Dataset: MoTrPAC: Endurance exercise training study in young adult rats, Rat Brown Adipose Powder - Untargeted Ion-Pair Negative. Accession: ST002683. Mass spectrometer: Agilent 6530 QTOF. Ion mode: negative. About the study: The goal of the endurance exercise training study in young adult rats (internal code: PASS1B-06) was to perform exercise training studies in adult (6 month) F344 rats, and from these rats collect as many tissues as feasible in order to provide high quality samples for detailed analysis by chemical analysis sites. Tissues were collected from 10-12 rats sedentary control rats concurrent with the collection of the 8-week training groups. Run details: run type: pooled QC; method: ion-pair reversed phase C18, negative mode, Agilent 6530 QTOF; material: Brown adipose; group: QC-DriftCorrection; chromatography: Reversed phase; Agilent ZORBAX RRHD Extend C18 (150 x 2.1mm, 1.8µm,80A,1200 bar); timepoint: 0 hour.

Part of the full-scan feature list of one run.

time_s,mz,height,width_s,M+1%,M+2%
334,621.975,3.1e3,4,34,-
334,403.981,3.1e3,6,-,-
334,865.092,3.0e3,5,-,-
334,603.003,2.9e3,4,-,-
334,412.955,2.5e3,6,-,-
334,651.070,2.2e3,5,-,-
334,363.920,2.1e3,42,-,-
334,481.959,2.0e3,11,-,-
334,355.960,2.0e3,4,-,-
334,874.039,1.9e3,4,-,-
335,560.177,5.0e3,11,27,-
335,473.001,5.0e3,4,-,-
335,431.030,4.9e3,4,-,-
335,385.971,4.5e3,6,-,-
335,558.163,4.5e3,7,32,-
335,433.177,3.4e3,5,-,-
335,102.976,3.4e3,8,-,-
335,576.173,3.2e3,9,-,-
335,362.291,2.9e3,6,-,-
335,386.979,2.7e3,5,-,-
335,437.043,2.0e3,6,-,-
335,470.981,1.8e3,5,-,-
336,232.976,2.8e3,43,-,-
336,263.994,2.6e3,27,-,-
336,485.031,2.6e3,6,-,-
336,258.864,2.0e3,4,-,-
336,391.166,2.0e3,5,-,-
336,393.161,1.8e3,3,-,-
337,422.931,3.8e3,27,-,-
337,842.249,2.6e3,10,-,-
337,517.973,2.4e3,6,-,-
337,201.957,1.8e3,5,-,-
339,130.944,6.4e3,19,-,-
339,288.953,2.5e3,7,-,-
339,479.915,2.3e3,13,-,-
339,518.890,2.1e3,8,-,-
339,461.943,1.8e3,9,-,-
340,399.939,3.5e3,8,-,-
340,648.200,3.1e3,6,-,-
340,342.924,2.7e3,5,-,-
340,308.988,2.3e3,9,-,-
340,424.928,2.2e3,9,-,-
341,449.974,6.9e3,7,-,-
341,417.948,6.8e3,8,-,-
341,363.974,5.7e3,9,19,-
341,317.969,3.4e3,9,-,-
341,436.956,3.2e3,11,-,-
341,575.938,2.8e3,8,-,-
341,402.947,2.7e3,8,-,-
341,593.948,2.6e3,10,-,-
341,324.094,2.3e3,8,-,-
341,202.929,2.1e3,10,-,-
341,444.993,2.0e3,7,-,-
341,466.975,1.8e3,9,-,-
342,112.988,6.4e3,7,-,-
342,303.952,6.2e3,8,22,-
342,595.939,5.5e3,6,45,-
342,369.007,4.3e3,7,-,-
342,669.016,3.8e3,6,-,-
342,145.014,3.8e3,6,-,-
342,115.921,3.6e3,13,-,-
342,111.009,3.4e3,5,-,-
342,366.015,3.3e3,6,-,-
342,451.009,3.0e3,6,-,-
342,384.975,2.4e3,7,-,-
342,479.953,2.1e3,7,-,-
342,308.992,2.0e3,9,-,-
342,85.030,1.9e3,6,-,-
343,496.026,7.8e3,8,26,63
343,99.009,7.5e3,7,-,-
343,380.030,6.3e3,6,-,-
343,132.924,5.2e3,17,-,-
343,589.106,5.1e3,5,-,-
343,689.017,4.3e3,6,49,-
343,525.044,4.3e3,5,28,-
343,475.009,4.0e3,8,-,-
343,593.030,3.7e3,6,34,-
343,57.035,3.7e3,6,-,-
343,445.977,3.3e3,11,-,-
343,499.951,3.2e3,7,33,-
343,175.024,3.2e3,6,-,-
343,312.095,3.0e3,7,-,-
343,330.998,2.9e3,8,-,-
343,365.036,2.7e3,6,-,-
343,189.004,2.4e3,6,-,-
343,597.032,2.4e3,7,-,-
343,385.957,2.2e3,10,-,-
343,286.950,2.0e3,8,-,-
343,352.980,2.0e3,11,-,-
343,464.032,1.8e3,9,-,-
344,382.030,9.4e3,9,17,44
344,521.046,3.7e3,7,-,-
344,100.933,3.4e3,10,-,-
344,521.961,2.9e3,8,-,-
344,575.020,2.7e3,7,-,-
344,413.002,2.6e3,9,-,-
344,370.954,2.5e3,7,-,-
344,124.007,2.4e3,9,-,-
344,397.034,2.3e3,10,-,-
344,668.102,2.1e3,4,-,-
